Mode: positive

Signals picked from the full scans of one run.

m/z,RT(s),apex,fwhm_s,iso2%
182.961,767,4.4e1,6,-
241.883,767,3.3e1,10,-
101.070,767,2.2e1,4,-
385.289,768,2.2e1,3,-
158.960,769,4.8e1,10,-
101.507,769,1.2e1,4,-
145.952,770,2.5e1,5,-
142.992,770,2.2e1,6,-
313.905,770,1.1e1,4,-
111.521,771,4.4e1,11,-
140.998,771,3.8e1,6,-
113.015,771,3.2e1,15,-
165.986,771,2.7e1,10,-
184.985,772,6.4e1,11,-
101.071,773,2.2e1,3,-
243.887,774,3.4e1,4,-
115.966,774,3.3e1,11,-
341.267,774,1.7e1,4,-
178.990,774,1.4e1,4,-
110.016,775,3.1e1,5,-
114.073,775,1.0e1,12,-
143.959,776,5.0e1,14,-
340.351,776,1.2e1,5,-
117.962,777,1.6e1,6,-
125.962,777,1.4e1,14,-
473.359,777,1.3e1,5,-
182.965,778,5.1e1,10,-
385.294,778,3.5e1,16,-
101.068,778,1.9e1,3,-
114.015,778,1.3e1,14,-
112.967,778,9.1e0,3,-
430.318,778,1.0e1,4,-
141.954,779,3.8e1,4,-
101.012,779,1.0e1,8,-
124.961,779,1.6e1,5,-
112.517,780,3.4e1,42,-
117.957,780,1.1e1,4,-
178.990,780,1.0e1,5,-
158.964,780,4.1e1,6,-
186.976,781,4.6e1,5,-
154.968,781,3.6e1,10,-
101.506,782,1.2e1,12,-
140.995,782,5.5e1,14,-
101.068,783,2.0e1,3,-
130.971,783,1.5e1,5,-
223.989,783,3.6e1,31,-
158.961,784,4.1e1,4,-
243.886,784,3.3e1,7,-
156.988,784,1.2e1,8,-
182.966,785,5.9e1,12,-
126.972,785,1.3e1,3,-
101.072,785,2.3e1,6,-
341.266,786,3.0e1,7,-
138.973,786,1.8e1,6,-
386.307,786,1.0e1,7,-
341.261,787,3.1e1,5,-
112.963,787,1.4e1,6,-
112.518,788,3.4e1,6,-
313.910,788,1.2e1,6,-
141.983,788,3.4e1,4,-
141.958,789,5.4e1,6,-
241.884,789,2.8e1,7,-
158.964,789,4.2e1,7,-
117.959,789,1.9e1,16,-
130.964,789,1.0e1,4,-
145.955,790,2.8e1,11,-
337.271,791,3.5e1,5,-
137.961,791,2.1e1,11,-
111.519,791,5.8e1,52,-
153.956,791,9.9e0,4,-
141.989,792,2.5e1,5,-
182.960,792,5.3e1,7,-
223.984,792,3.5e1,4,-
100.012,792,2.2e1,16,-
114.017,792,1.1e1,4,-
341.257,793,2.3e1,4,-
101.070,795,2.1e1,7,-
241.883,795,2.9e1,17,-
153.980,795,1.1e1,2,-
509.285,796,1.2e1,5,-
140.955,797,2.1e1,11,-
258.898,797,1.1e1,3,-
115.965,798,3.7e1,25,-
245.873,798,2.1e1,4,-
340.365,798,1.0e1,5,-
141.957,798,4.6e1,8,-
243.881,798,3.5e1,8,-
154.968,798,3.0e1,3,-
100.953,799,9.3e0,10,-
143.957,800,6.7e1,5,-
144.982,800,1.4e1,4,-
182.964,801,6.8e1,9,-
101.008,801,1.3e1,8,-
114.075,802,9.1e0,8,-
158.964,802,3.3e1,18,-
113.963,802,3.1e1,19,-
100.011,802,2.4e1,7,-
124.957,802,1.1e1,8,-
130.965,803,1.0e1,7,-
195.992,805,9.9e0,3,-
